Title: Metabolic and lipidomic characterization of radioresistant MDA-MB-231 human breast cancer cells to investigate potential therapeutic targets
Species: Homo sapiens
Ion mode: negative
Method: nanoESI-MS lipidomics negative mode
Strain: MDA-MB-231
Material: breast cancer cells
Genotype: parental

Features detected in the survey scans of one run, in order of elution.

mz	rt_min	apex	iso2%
632.1	1.42	2.9e3	-
631.5	1.42	2.6e3	-
1060.6	1.42	2.1e3	-
559.5	1.42	4.3e3	-
580.4	1.42	3.6e3	-
551.3	1.42	3.4e3	-
833.3	1.42	3.3e3	-
558.1	1.42	3.3e3	-
581.9	1.42	2.9e3	-
809.3	1.42	2.8e3	-
1014.4	1.42	2.5e3	-
648.2	1.42	2.3e3	-
776.5	1.42	2.3e3	-
859.5	1.42	2.2e3	-
793.4	1.42	2.2e3	-
886.6	1.42	4.1e3	-
809.7	1.42	3.6e3	-
836.2	1.42	2.7e3	-
633.3	1.42	2.7e3	-
791.4	1.42	2.6e3	-
1066.4	1.42	2.5e3	-
1069.4	1.42	2.5e3	-
891.6	1.42	2.1e3	-
784.7	1.42	4.5e3	-
587.9	1.42	4.1e3	-
834.3	1.42	3.9e3	-
831.1	1.42	3.2e3	-
844.4	1.42	2.6e3	-
628.2	1.42	2.6e3	-
1085.9	1.42	2.2e3	-
789.4	1.43	5.6e3	-
539.5	1.43	3.1e3	-
1040.4	1.43	3.0e3	-
598.4	1.43	2.7e3	-
658.2	1.43	2.4e3	-
648.0	1.43	2.3e3	-
748.5	1.43	4.2e3	-
560.0	1.43	3.7e3	-
775.6	1.43	2.9e3	-
533.4	1.43	2.6e3	-
622.0	1.43	2.6e3	-
844.4	1.43	2.5e3	-
811.3	1.43	2.3e3	-
792.6	1.43	2.1e3	-
612.1	1.43	4.9e3	-
610.8	1.43	4.7e3	-
581.3	1.43	3.1e3	-
626.1	1.43	2.7e3	-
722.5	1.43	2.6e3	-
638.1	1.43	2.3e3	-
625.2	1.43	2.3e3	-
1087.3	1.43	2.3e3	-
820.3	1.43	2.1e3	-
790.4	1.43	4.6e3	-
583.6	1.43	4.0e3	-
590.1	1.43	4.0e3	-
758.4	1.43	3.8e3	-
784.1	1.43	3.5e3	-
607.5	1.43	3.2e3	-
750.6	1.43	3.1e3	-
837.4	1.43	2.2e3	-
779.6	1.43	2.1e3	-
616.1	1.43	5.3e3	-
592.1	1.43	4.2e3	-
618.1	1.43	3.5e3	-
784.3	1.43	3.4e3	-
837.5	1.43	3.3e3	-
569.2	1.43	3.2e3	-
1066.3	1.43	3.0e3	-
581.1	1.43	2.8e3	-
575.5	1.43	2.7e3	-
639.4	1.43	2.6e3	-
1038.9	1.43	2.4e3	-
1036.3	1.43	2.2e3	-
835.2	1.44	3.3e3	-
805.4	1.44	3.3e3	-
615.2	1.44	3.2e3	-
591.2	1.44	2.8e3	-
631.0	1.44	2.8e3	-
630.3	1.44	2.7e3	-
872.5	1.44	2.3e3	-
641.2	1.44	2.3e3	-
716.7	1.44	2.1e3	-
606.7	1.44	4.3e3	-
576.0	1.44	3.9e3	-
804.4	1.44	3.3e3	-
757.6	1.44	3.2e3	-
589.6	1.44	2.9e3	-
614.8	1.44	2.8e3	-
1065.6	1.44	2.8e3	-
1040.0	1.44	2.7e3	-
1030.3	1.44	2.3e3	-
550.1	1.44	4.2e3	-
614.0	1.44	3.8e3	-
556.8	1.44	3.6e3	-
1062.6	1.44	2.5e3	-
816.4	1.44	2.3e3	-
639.0	1.44	2.2e3	-
836.5	1.44	4.3e3	-
789.1	1.44	4.3e3	-
539.2	1.44	4.0e3	-
888.6	1.44	3.8e3	-
556.5	1.44	3.0e3	-
619.1	1.44	2.3e3	-
553.2	1.44	2.1e3	-
597.5	1.44	3.7e3	-
640.1	1.44	2.8e3	-
512.2	1.44	2.2e3	-
611.9	1.45	4.2e3	-
757.9	1.45	4.0e3	-
576.1	1.45	3.6e3	-
783.5	1.45	2.9e3	-
746.5	1.45	2.7e3	-
624.2	1.45	2.6e3	-
1063.4	1.45	2.6e3	-
873.6	1.45	2.4e3	-
1090.4	1.45	2.2e3	-
1065.4	1.45	2.1e3	-
748.6	1.45	4.4e3	-
617.9	1.45	4.0e3	-
864.6	1.45	3.4e3	-
549.7	1.45	2.7e3	-
1039.4	1.45	2.6e3	-
718.3	1.45	2.5e3	-
1012.3	1.45	2.5e3	-
821.6	1.45	2.4e3	-
857.5	1.45	2.2e3	-
818.6	1.45	3.9e3	-
639.9	1.45	3.3e3	-
883.5	1.45	3.1e3	-
635.0	1.45	2.3e3	-
512.4	1.45	2.2e3	-
586.2	1.45	5.0e3	-
593.6	1.45	5.0e3	-
783.8	1.45	3.5e3	-
591.1	1.45	3.3e3	-
642.1	1.45	3.0e3	-
552.7	1.45	3.0e3	-
634.0	1.45	2.9e3	-
618.5	1.45	2.7e3	-
1012.7	1.45	2.3e3	-
621.0	1.45	2.2e3	-
1057.2	1.45	2.1e3	-
534.4	1.46	4.3e3	-
580.4	1.46	3.5e3	-
558.4	1.46	3.3e3	-
509.9	1.46	2.5e3	-
1086.3	1.46	2.3e3	-
484.2	1.46	2.1e3	-
761.5	1.46	5.2e3	-
582.3	1.46	4.8e3	-
818.4	1.46	4.4e3	-
834.3	1.46	3.6e3	-
511.5	1.46	3.3e3	-
576.9	1.46	2.8e3	-
810.9	1.46	2.8e3	-
1039.5	1.46	2.4e3	-
1061.7	1.46	2.2e3	-
637.1	1.46	2.2e3	-
748.8	1.46	4.9e3	-
551.0	1.46	3.0e3	-
635.9	1.46	2.3e3	-
622.0	1.46	2.3e3	-
611.0	1.46	5.6e3	-
557.0	1.46	3.7e3	-
593.3	1.46	3.6e3	-
886.2	1.46	3.5e3	-
889.5	1.46	3.4e3	-
831.4	1.46	2.9e3	-
883.4	1.46	2.7e3	-
865.6	1.46	2.5e3	-
576.5	1.46	2.4e3	-
511.2	1.46	4.6e3	-
540.1	1.46	3.5e3	-
812.4	1.46	2.5e3	-
838.6	1.46	2.4e3	-
845.5	1.46	2.3e3	-
783.2	1.46	2.2e3	-
567.7	1.47	3.5e3	-
810.2	1.47	3.3e3	-
776.6	1.47	2.9e3	-
631.1	1.47	2.7e3	-
764.5	1.47	2.5e3	-
764.5	1.47	2.3e3	-
774.8	1.47	2.1e3	-
810.5	1.47	3.5e3	-
632.2	1.47	3.0e3	-
617.4	1.47	2.9e3	-
581.0	1.47	2.8e3	-
1030.1	1.47	2.6e3	-
806.6	1.47	4.3e3	-
592.4	1.47	3.8e3	-
864.5	1.47	3.3e3	-
635.2	1.47	2.8e3	-
533.1	1.47	2.5e3	-
623.9	1.47	2.5e3	-
659.5	1.47	2.3e3	-
758.9	1.47	4.3e3	-
719.6	1.47	3.0e3	-
404.2	1.47	2.8e3	-
